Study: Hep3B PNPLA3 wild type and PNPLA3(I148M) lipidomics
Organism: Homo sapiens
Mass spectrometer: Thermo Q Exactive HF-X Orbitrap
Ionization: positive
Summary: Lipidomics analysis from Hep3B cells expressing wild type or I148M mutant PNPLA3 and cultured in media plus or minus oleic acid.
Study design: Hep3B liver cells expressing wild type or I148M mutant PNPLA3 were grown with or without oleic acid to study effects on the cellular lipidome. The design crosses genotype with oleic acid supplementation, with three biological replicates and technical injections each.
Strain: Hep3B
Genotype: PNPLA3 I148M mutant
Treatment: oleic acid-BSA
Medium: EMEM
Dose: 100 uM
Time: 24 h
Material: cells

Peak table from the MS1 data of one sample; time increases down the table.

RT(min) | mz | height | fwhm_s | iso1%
14.57 | 786.5590 | 6.4e5 | 5 | -
14.57 | 703.5396 | 5.8e5 | 70 | -
14.58 | 824.6077 | 3.0e6 | 10 | -
14.58 | 878.5870 | 1.3e6 | 15 | -
14.58 | 781.6205 | 1.3e6 | 11 | -
14.58 | 828.5743 | 9.7e5 | 15 | -
14.58 | 847.6134 | 6.0e5 | 5 | -
14.58 | 788.2288 | 5.2e5 | 10 | -
14.60 | 826.6297 | 1.3e6 | 12 | 45
14.60 | 853.5901 | 1.1e6 | 13 | 57
14.60 | 820.5937 | 1.0e6 | 4 | -
14.60 | 811.0992 | 7.7e5 | 8 | -
14.60 | 886.6273 | 7.5e5 | 8 | -
14.60 | 866.5866 | 7.5e5 | 15 | -
14.62 | 788.6814 | 6.4e6 | 3 | 39
14.62 | 832.6539 | 2.5e6 | 17 | -
14.62 | 848.6166 | 1.9e6 | 7 | 48
14.62 | 858.6683 | 1.4e6 | 16 | 53
14.62 | 824.1068 | 1.2e6 | 4 | -
14.62 | 615.4869 | 8.9e5 | 197 | -
14.62 | 1598.2049 | 6.8e5 | 8 | -
14.62 | 832.1964 | 5.4e5 | 8 | -
14.62 | 838.2355 | 4.9e5 | 6 | -
14.63 | 1624.2209 | 9.0e5 | 8 | -
14.63 | 872.5667 | 6.9e5 | 13 | -
14.63 | 588.5509 | 5.2e5 | 10 | -
14.65 | 565.5662 | 6.2e6 | 20 | 36
14.65 | 766.5732 | 1.1e6 | 7 | 45
14.66 | 807.6348 | 2.9e6 | 13 | -
14.66 | 600.4678 | 1.3e6 | 314 | -
14.66 | 879.5877 | 9.5e5 | 8 | -
14.66 | 758.2221 | 6.2e5 | 55 | -
14.66 | 861.2490 | 6.2e5 | 8 | -
14.67 | 587.5483 | 1.3e6 | 16 | -
14.67 | 688.5205 | 1.2e6 | 127 | -
14.67 | 859.2508 | 1.0e6 | 7 | -
14.69 | 818.5911 | 4.1e6 | 26 | 49
14.69 | 1584.1903 | 6.7e5 | 7 | 104
14.70 | 662.5717 | 1.6e6 | 13 | 53
14.70 | 782.5668 | 1.6e6 | 39 | 66
14.70 | 946.5714 | 8.4e5 | 16 | -
14.70 | 609.6039 | 5.7e5 | 11 | -
14.72 | 839.6345 | 2.3e6 | 19 | -
14.72 | 890.6624 | 9.1e5 | 21 | -
14.72 | 1120.7700 | 9.1e5 | 5 | 68
14.72 | 655.5643 | 8.0e5 | 6 | -
14.72 | 782.6519 | 6.1e5 | 5 | -
14.72 | 683.5001 | 5.5e5 | 10 | -
14.73 | 1311.8511 | 5.1e6 | 6 | 64
14.73 | 1328.8774 | 2.7e6 | 6 | 71
14.73 | 744.5539 | 9.6e5 | 44 | -
14.73 | 814.5414 | 9.2e5 | 6 | -
14.75 | 712.5868 | 2.4e6 | 5 | 38
14.75 | 1333.8317 | 2.1e6 | 6 | 63
14.75 | 808.6345 | 1.7e6 | 12 | -
14.75 | 671.5613 | 9.7e5 | 7 | 51
14.75 | 809.5873 | 9.1e5 | 32 | -
14.75 | 214.4683 | 8.1e5 | 7 | -
14.76 | 688.5870 | 6.4e6 | 6 | 44
14.76 | 693.5426 | 3.8e6 | 6 | 45
14.76 | 709.5172 | 1.9e6 | 6 | 43
14.76 | 717.5434 | 1.1e6 | 5 | 66
14.76 | 667.5272 | 9.6e5 | 11 | 61
14.76 | 733.5168 | 7.1e5 | 7 | -
14.76 | 1481.1512 | 6.7e5 | 7 | 100
14.76 | 339.2890 | 6.4e5 | 11 | -
14.76 | 988.7294 | 6.1e5 | 7 | 72
14.76 | 659.5123 | 6.1e5 | 35 | -
14.76 | 1124.7659 | 6.0e5 | 6 | 48
14.76 | 754.6161 | 5.1e5 | 25 | -
14.79 | 862.6288 | 8.3e5 | 23 | 61
14.82 | 568.5665 | 5.2e5 | 5 | -
14.84 | 341.3050 | 5.9e5 | 8 | -
14.84 | 739.5725 | 5.8e5 | 29 | 64
14.86 | 686.5727 | 4.0e6 | 6 | 50
14.86 | 707.4993 | 1.5e6 | 7 | 65
14.86 | 584.4729 | 1.1e6 | 315 | -
14.87 | 691.5269 | 3.2e6 | 6 | 43
14.87 | 227.0702 | 1.8e6 | 293 | -
14.87 | 1027.9128 | 1.1e6 | 24 | 89
14.87 | 788.7034 | 8.8e5 | 11 | -
14.87 | 725.6869 | 7.2e5 | 26 | -
14.90 | 214.4711 | 5.1e5 | 6 | -
14.91 | 842.6538 | 1.3e6 | 24 | -
14.91 | 780.5902 | 1.0e6 | 8 | 36
14.91 | 1175.8125 | 9.2e5 | 7 | 61
14.91 | 788.5487 | 7.6e5 | 5 | -
14.91 | 734.6052 | 6.2e5 | 23 | -
14.91 | 760.6184 | 4.8e5 | 19 | -
14.93 | 723.6015 | 4.4e6 | 26 | 57
14.93 | 986.8855 | 6.8e5 | 131 | -
14.95 | 630.6179 | 2.3e6 | 6 | 46
14.95 | 1116.7765 | 2.2e6 | 6 | 57
14.95 | 707.6052 | 1.7e6 | 27 | 56
14.95 | 831.6944 | 1.5e6 | 14 | 65
14.95 | 648.6285 | 6.3e5 | 7 | 42
14.95 | 972.7341 | 5.6e5 | 7 | 40
14.96 | 688.5872 | 7.2e6 | 7 | 48
14.96 | 693.5428 | 6.2e6 | 7 | 48
14.96 | 1156.7692 | 5.7e6 | 8 | 63
14.96 | 709.5172 | 2.1e6 | 7 | 46
14.96 | 671.5609 | 1.5e6 | 7 | 44
14.96 | 730.6613 | 9.1e5 | 24 | 32
14.96 | 747.6632 | 5.6e5 | 23 | -
14.96 | 234.0971 | 4.8e5 | 34 | -
14.98 | 761.6506 | 2.7e6 | 17 | 44
14.98 | 776.6150 | 2.2e6 | 27 | 44
14.98 | 1005.8558 | 1.2e6 | 26 | 74
15.02 | 735.5325 | 6.4e6 | 6 | 48
15.02 | 745.6560 | 4.0e6 | 26 | -
15.02 | 697.5767 | 3.5e6 | 6 | 54
15.02 | 741.6138 | 2.1e6 | 7 | 47
15.02 | 729.6609 | 2.0e6 | 25 | -
15.02 | 415.3203 | 1.2e6 | 7 | 38
15.02 | 1416.1273 | 8.8e5 | 5 | 126
15.02 | 823.6400 | 8.6e5 | 18 | 37
15.02 | 1484.9216 | 4.9e5 | 6 | 76
15.04 | 828.6909 | 5.3e5 | 7 | -
15.05 | 271.1514 | 8.6e5 | 21 | -
15.07 | 821.6510 | 1.3e6 | 13 | -
15.07 | 1314.0807 | 9.3e5 | 4 | 102
15.07 | 769.5945 | 5.0e5 | 11 | 45
15.08 | 822.6360 | 1.9e6 | 18 | -
15.08 | 1337.8673 | 1.4e6 | 7 | 64
15.08 | 802.6765 | 1.0e6 | 18 | -
15.08 | 1354.8940 | 7.0e5 | 8 | 70
15.10 | 804.5905 | 5.6e6 | 7 | 59
15.12 | 1186.0180 | 4.4e6 | 6 | 79
15.12 | 591.4957 | 3.2e6 | 6 | 40
15.12 | 607.4700 | 9.1e5 | 6 | 44
15.12 | 829.6843 | 5.7e5 | 10 | 60
15.13 | 586.5403 | 2.9e6 | 7 | 48
15.13 | 551.5032 | 1.6e6 | 7 | 43
15.13 | 764.6400 | 1.2e6 | 10 | 63
15.13 | 1228.0073 | 1.2e6 | 5 | 90
15.13 | 1150.7841 | 1.1e6 | 6 | 64
15.14 | 679.4814 | 1.2e6 | 7 | -
15.14 | 1181.0626 | 1.1e6 | 5 | 94
15.16 | 1125.7984 | 5.9e6 | 7 | 61
15.16 | 1130.7535 | 3.3e6 | 7 | 68
15.16 | 604.6007 | 2.2e6 | 5 | 35
15.16 | 1090.7613 | 1.9e6 | 6 | 68
15.16 | 680.4809 | 1.7e6 | 17 | 39
15.16 | 684.6112 | 1.3e6 | 71 | -
15.16 | 1160.8032 | 1.1e6 | 9 | 69
15.16 | 527.4346 | 6.6e5 | 182 | -
15.17 | 688.5869 | 4.6e6 | 5 | 49
15.17 | 663.4532 | 3.9e6 | 18 | 50
15.17 | 595.5297 | 3.1e6 | 5 | 38
15.17 | 1254.0221 | 1.2e6 | 5 | 81
15.17 | 367.3204 | 1.2e6 | 5 | -
15.17 | 512.4155 | 1.0e6 | 307 | -
15.17 | 676.5873 | 6.9e5 | 6 | -
15.17 | 671.5607 | 5.9e5 | 6 | -
15.19 | 214.4685 | 1.2e6 | 12 | -
15.19 | 644.4942 | 1.1e6 | 365 | -
15.22 | 265.2524 | 2.1e6 | 8 | 25
15.22 | 723.5100 | 9.7e5 | 12 | 41
15.22 | 247.2419 | 9.2e5 | 6 | -
15.22 | 571.4608 | 7.9e5 | 196 | -
15.23 | 1280.0393 | 2.3e6 | 6 | 79
15.23 | 705.4967 | 2.2e6 | 7 | 40
15.23 | 711.5138 | 1.5e6 | 9 | 36
15.23 | 633.8803 | 1.2e6 | 6 | -
15.23 | 643.3154 | 1.1e6 | 6 | -
15.23 | 703.6543 | 6.3e5 | 72 | -
15.23 | 337.4696 | 6.0e5 | 6 | -
15.23 | 341.1234 | 6.0e5 | 8 | -
15.23 | 634.8729 | 5.5e5 | 5 | -
15.23 | 1301.0184 | 5.2e5 | 7 | -
15.25 | 1283.1113 | 2.5e6 | 5 | 90
15.25 | 694.5980 | 9.6e5 | 8 | 52
15.25 | 689.5209 | 7.7e5 | 9 | 49
15.25 | 638.6515 | 6.5e5 | 5 | -
15.25 | 483.4083 | 5.5e5 | 38 | -
15.25 | 541.4503 | 4.8e5 | 180 | -
15.26 | 646.5487 | 3.7e6 | 5 | 21
15.26 | 361.2735 | 2.9e6 | 5 | 22
15.26 | 972.7339 | 2.5e6 | 5 | 58
15.26 | 985.8814 | 2.3e6 | 134 | -
15.26 | 699.6033 | 2.0e6 | 48 | -
15.26 | 704.5572 | 1.2e6 | 7 | 54
15.26 | 537.5353 | 1.1e6 | 62 | -
15.26 | 850.6312 | 9.3e5 | 12 | 55
15.26 | 756.5896 | 8.2e5 | 12 | 70
15.26 | 679.6344 | 6.6e5 | 18 | -
15.26 | 269.2262 | 6.4e5 | 6 | -
15.28 | 798.6001 | 7.1e6 | 6 | 53
15.28 | 846.6383 | 1.8e6 | 22 | 60
15.28 | 806.6064 | 1.4e6 | 7 | -
15.28 | 287.2367 | 1.1e6 | 5 | -
15.28 | 627.5335 | 1.1e6 | 5 | -
15.28 | 619.5655 | 8.2e5 | 10 | -
15.28 | 311.2577 | 6.5e5 | 10 | -
15.28 | 665.4597 | 5.0e5 | 14 | -
15.30 | 683.5010 | 7.4e6 | 5 | 40
15.30 | 730.5742 | 6.2e6 | 7 | 48
15.30 | 1288.0651 | 5.2e6 | 5 | 88
15.30 | 274.2738 | 3.0e6 | 60 | -
15.30 | 552.5714 | 2.8e6 | 6 | 51
15.30 | 828.6474 | 2.6e6 | 17 | 48
15.30 | 668.6169 | 1.3e6 | 61 | -
15.30 | 836.6154 | 1.2e6 | 9 | -
15.30 | 246.2426 | 6.2e5 | 54 | -
15.30 | 302.3052 | 5.6e5 | 55 | -
15.30 | 1164.7984 | 5.5e5 | 4 | 60
15.30 | 512.3007 | 5.5e5 | 17 | -
15.31 | 825.6873 | 1.3e6 | 20 | 76
15.31 | 1312.0664 | 5.4e5 | 5 | 113
15.31 | 890.6628 | 5.0e5 | 8 | -
15.33 | 352.2455 | 7.4e5 | 60 | -
15.33 | 632.5978 | 6.7e5 | 5 | 40
15.33 | 463.4482 | 5.6e5 | 5 | -
15.33 | 988.7301 | 5.4e5 | 6 | 73
15.33 | 846.5985 | 5.0e5 | 5 | -
15.34 | 892.6801 | 8.7e5 | 19 | 52
15.36 | 688.5871 | 1.7e6 | 6 | -
15.36 | 693.5431 | 1.4e6 | 5 | 60
15.36 | 709.5179 | 6.0e5 | 5 | 51
15.37 | 740.6186 | 6.2e5 | 6 | 67
15.37 | 587.5487 | 4.9e5 | 21 | -
15.42 | 271.1514 | 1.1e6 | 24 | 16
15.42 | 749.6058 | 9.0e5 | 7 | 63
15.42 | 744.6480 | 8.2e5 | 7 | -
15.43 | 803.6348 | 4.0e6 | 35 | 28
15.45 | 664.5874 | 2.9e6 | 9 | -
15.45 | 866.6629 | 2.7e6 | 28 | -
15.45 | 685.5171 | 1.1e6 | 9 | 49
15.47 | 802.5722 | 6.0e5 | 8 | 46
15.48 | 669.5427 | 3.1e6 | 9 | 52
15.48 | 1134.7871 | 2.6e6 | 7 | 63
15.48 | 1156.7691 | 5.9e5 | 7 | 62
15.48 | 1151.8140 | 5.8e5 | 7 | 66
15.50 | 642.5792 | 3.8e6 | 8 | 41
15.50 | 620.5974 | 3.4e6 | 8 | 41
15.50 | 602.5870 | 3.2e6 | 7 | 50
15.50 | 772.6207 | 2.1e6 | 25 | -
15.50 | 1325.8663 | 1.2e6 | 6 | 66
15.50 | 664.6353 | 1.2e6 | 7 | -
15.50 | 946.7189 | 8.0e5 | 8 | 64
15.50 | 1342.8941 | 6.7e5 | 7 | 56
15.50 | 369.3514 | 6.5e5 | 13 | 28
15.51 | 729.6604 | 2.6e6 | 24 | -
15.51 | 746.6602 | 2.6e6 | 26 | -
15.51 | 634.6131 | 1.6e6 | 6 | 48
15.51 | 867.6661 | 1.4e6 | 30 | 34
15.51 | 656.5948 | 9.0e5 | 6 | -
15.51 | 798.6366 | 7.1e5 | 72 | -
15.51 | 678.6500 | 5.0e5 | 5 | -
15.53 | 217.1046 | 6.5e5 | 29 | -
15.54 | 578.5871 | 6.2e6 | 7 | 41
15.54 | 600.5692 | 1.6e6 | 6 | 42
15.56 | 730.6608 | 1.2e6 | 25 | -
15.56 | 622.6256 | 1.0e6 | 6 | 45
15.56 | 638.6192 | 6.8e5 | 8 | 39
15.56 | 760.6933 | 5.4e5 | 24 | -
15.57 | 576.5713 | 3.2e6 | 6 | 43
15.57 | 616.5640 | 3.0e6 | 6 | 37
15.57 | 594.5819 | 2.9e6 | 7 | 50
15.57 | 933.2700 | 2.1e6 | 7 | 91
15.57 | 707.6060 | 1.8e6 | 26 | -
15.57 | 647.4587 | 1.3e6 | 8 | -
15.57 | 644.5306 | 1.3e6 | 6 | -
15.57 | 725.6872 | 8.5e5 | 24 | -
15.57 | 659.5007 | 8.1e5 | 5 | 48
15.57 | 632.5333 | 5.1e5 | 8 | -
15.59 | 631.5268 | 7.1e5 | 7 | -
15.61 | 1005.8565 | 1.2e6 | 23 | -
15.62 | 1148.8029 | 1.0e6 | 6 | 81
15.64 | 707.4912 | 7.3e5 | 25 | -
15.64 | 648.4619 | 5.3e5 | 12 | -
15.65 | 713.6656 | 1.9e6 | 9 | 36
15.65 | 874.6302 | 1.4e6 | 7 | 55
15.65 | 1110.7864 | 7.4e5 | 5 | 97
15.65 | 729.6893 | 7.3e5 | 10 | 72
15.65 | 747.6644 | 6.7e5 | 28 | -
15.65 | 742.6821 | 5.7e5 | 6 | 75
15.65 | 764.6401 | 5.3e5 | 10 | -
15.67 | 690.6502 | 5.8e6 | 5 | 48
15.67 | 669.6289 | 5.3e6 | 11 | 60
15.67 | 686.6559 | 4.4e6 | 11 | 53
15.67 | 684.5689 | 2.4e6 | 5 | 38
15.67 | 771.6373 | 1.5e6 | 7 | -
15.67 | 1314.2017 | 1.4e6 | 5 | 75
15.67 | 972.7342 | 8.9e5 | 5 | 52
15.68 | 649.6605 | 2.0e6 | 10 | -
15.68 | 610.5912 | 7.1e5 | 5 | -
15.68 | 652.6234 | 6.6e5 | 10 | -
15.70 | 848.6525 | 5.5e6 | 15 | 62
15.70 | 832.6611 | 4.1e6 | 7 | 52
15.70 | 792.6705 | 3.5e6 | 5 | 53
15.70 | 822.6360 | 2.7e6 | 15 | 56
15.70 | 821.6504 | 7.9e5 | 15 | -
15.70 | 773.6222 | 7.1e5 | 14 | -
15.70 | 608.5975 | 6.7e5 | 5 | -
15.70 | 870.6316 | 4.8e5 | 6 | -
15.71 | 748.6210 | 4.0e6 | 21 | 50
15.71 | 1481.2726 | 9.8e5 | 5 | 91
15.71 | 813.5419 | 8.9e5 | 15 | -
15.71 | 386.3416 | 5.2e5 | 20 | -
15.73 | 820.5093 | 1.3e6 | 17 | -
15.73 | 214.4675 | 8.7e5 | 11 | -
15.73 | 813.4907 | 5.6e5 | 10 | -
15.74 | 426.3192 | 1.0e6 | 10 | 44
15.74 | 1648.3444 | 1.0e6 | 7 | 130
15.74 | 650.6634 | 8.5e5 | 14 | -
15.74 | 1231.0120 | 6.9e5 | 4 | 164
15.74 | 203.6681 | 5.7e5 | 14 | -
15.74 | 447.3338 | 5.5e5 | 8 | -
15.76 | 852.6419 | 2.4e6 | 12 | -
15.76 | 806.9364 | 2.0e6 | 8 | 54
15.76 | 820.5164 | 2.0e6 | 5 | -
15.76 | 1626.3628 | 2.0e6 | 7 | 109
15.76 | 903.6530 | 1.8e6 | 10 | 52
15.76 | 836.1688 | 1.4e6 | 8 | -
15.76 | 857.7203 | 1.3e6 | 13 | 45
15.76 | 833.1586 | 1.1e6 | 8 | -
15.76 | 819.6927 | 1.1e6 | 14 | 59
15.76 | 821.5301 | 1.1e6 | 10 | -
15.76 | 897.6354 | 9.5e5 | 13 | 63
15.76 | 1242.0058 | 8.0e5 | 8 | 147
15.76 | 203.4232 | 5.7e5 | 15 | -
15.77 | 774.6369 | 2.4e6 | 22 | -
15.77 | 795.6733 | 1.1e6 | 14 | 51
15.77 | 203.4172 | 1.0e6 | 14 | 20
15.77 | 798.5979 | 7.1e5 | 13 | -
15.77 | 825.1733 | 6.5e5 | 6 | -
15.79 | 916.6773 | 7.5e5 | 15 | -
15.79 | 446.8326 | 7.2e5 | 10 | -
15.79 | 813.8522 | 6.6e5 | 15 | -
15.80 | 813.8002 | 1.2e6 | 14 | -
15.80 | 853.6431 | 8.6e5 | 13 | 38
15.80 | 1587.2783 | 8.3e5 | 8 | 88
15.82 | 659.5967 | 3.3e6 | 7 | 46
15.82 | 1613.2929 | 2.2e6 | 7 | 98
15.82 | 838.6749 | 1.4e6 | 13 | -
15.82 | 939.8464 | 1.4e6 | 8 | 59
15.82 | 971.6401 | 7.8e5 | 17 | -
15.82 | 813.2424 | 6.9e5 | 13 | -
15.83 | 822.5975 | 3.3e6 | 7 | 51
15.83 | 775.6406 | 1.3e6 | 19 | -
15.83 | 845.6495 | 7.0e5 | 4 | -
15.83 | 1574.2084 | 5.5e5 | 4 | -
15.85 | 796.5831 | 1.5e6 | 9 | 46
15.85 | 633.5802 | 1.4e6 | 10 | 54
15.85 | 1382.9259 | 1.2e6 | 6 | 75
15.85 | 1600.2237 | 6.3e5 | 4 | 105
15.85 | 836.6196 | 6.3e5 | 21 | -
15.86 | 1122.7867 | 6.9e6 | 6 | 66
15.86 | 646.6129 | 2.3e6 | 7 | 54
15.86 | 1365.8976 | 1.7e6 | 6 | 84
15.86 | 1139.8126 | 1.4e6 | 6 | 59
15.86 | 629.6058 | 1.1e6 | 5 | -
15.86 | 1144.7696 | 1.1e6 | 6 | 66
15.86 | 1387.8794 | 7.3e5 | 6 | 75
15.86 | 1355.8779 | 7.0e5 | 6 | 107
15.86 | 1148.7891 | 5.3e5 | 5 | -
15.88 | 620.5971 | 7.5e6 | 5 | 53
15.88 | 602.5865 | 6.1e6 | 5 | 48
15.88 | 642.5788 | 5.1e6 | 5 | 53
15.88 | 848.6129 | 1.6e6 | 6 | 49
15.88 | 652.5871 | 1.5e6 | 6 | 49
15.88 | 668.5911 | 1.4e6 | 6 | -
15.88 | 658.5476 | 1.1e6 | 5 | 32
15.88 | 657.5432 | 1.0e6 | 6 | -
15.88 | 664.6347 | 1.0e6 | 6 | -
15.88 | 685.5158 | 8.9e5 | 7 | 66
15.88 | 748.5839 | 7.7e5 | 9 | 39
15.88 | 214.4694 | 7.0e5 | 23 | -
15.88 | 1104.7775 | 5.0e5 | 5 | -
15.89 | 784.6657 | 5.6e6 | 6 | 45
15.89 | 664.5873 | 3.4e6 | 5 | -
15.89 | 690.6031 | 3.0e6 | 6 | 52
15.89 | 669.5428 | 3.0e6 | 5 | 42
15.89 | 1482.2167 | 5.8e5 | 4 | 70
15.89 | 341.3047 | 5.4e5 | 4 | -
15.89 | 647.5598 | 5.3e5 | 6 | -
15.91 | 631.5269 | 1.8e6 | 6 | 40
15.91 | 695.5582 | 1.6e6 | 6 | 52
15.91 | 766.6551 | 1.5e6 | 7 | 43
15.91 | 806.6486 | 1.5e6 | 6 | 51
15.91 | 626.5715 | 1.2e6 | 6 | 47
15.91 | 711.5316 | 7.2e5 | 7 | 43
15.91 | 1444.2039 | 6.2e5 | 8 | 98
15.91 | 673.5771 | 5.9e5 | 5 | -
15.91 | 647.5014 | 5.2e5 | 6 | -
15.92 | 872.6382 | 3.4e6 | 13 | 52
15.92 | 339.2891 | 8.6e5 | 9 | -
15.92 | 1154.8141 | 6.7e5 | 6 | 63
15.92 | 417.3359 | 5.3e5 | 6 | -
15.94 | 824.6517 | 5.0e6 | 17 | 49
15.94 | 1178.8128 | 1.9e6 | 6 | 55
15.94 | 327.2892 | 5.7e5 | 7 | -
15.95 | 721.5735 | 4.7e6 | 5 | 47
15.95 | 737.5472 | 1.9e6 | 6 | 53
15.95 | 700.6059 | 9.0e5 | 94 | -
15.95 | 1534.2519 | 5.5e5 | 4 | 67
15.97 | 850.6306 | 5.5e6 | 6 | 73
15.97 | 865.6490 | 1.7e6 | 13 | -
15.98 | 838.6295 | 2.7e6 | 21 | 49
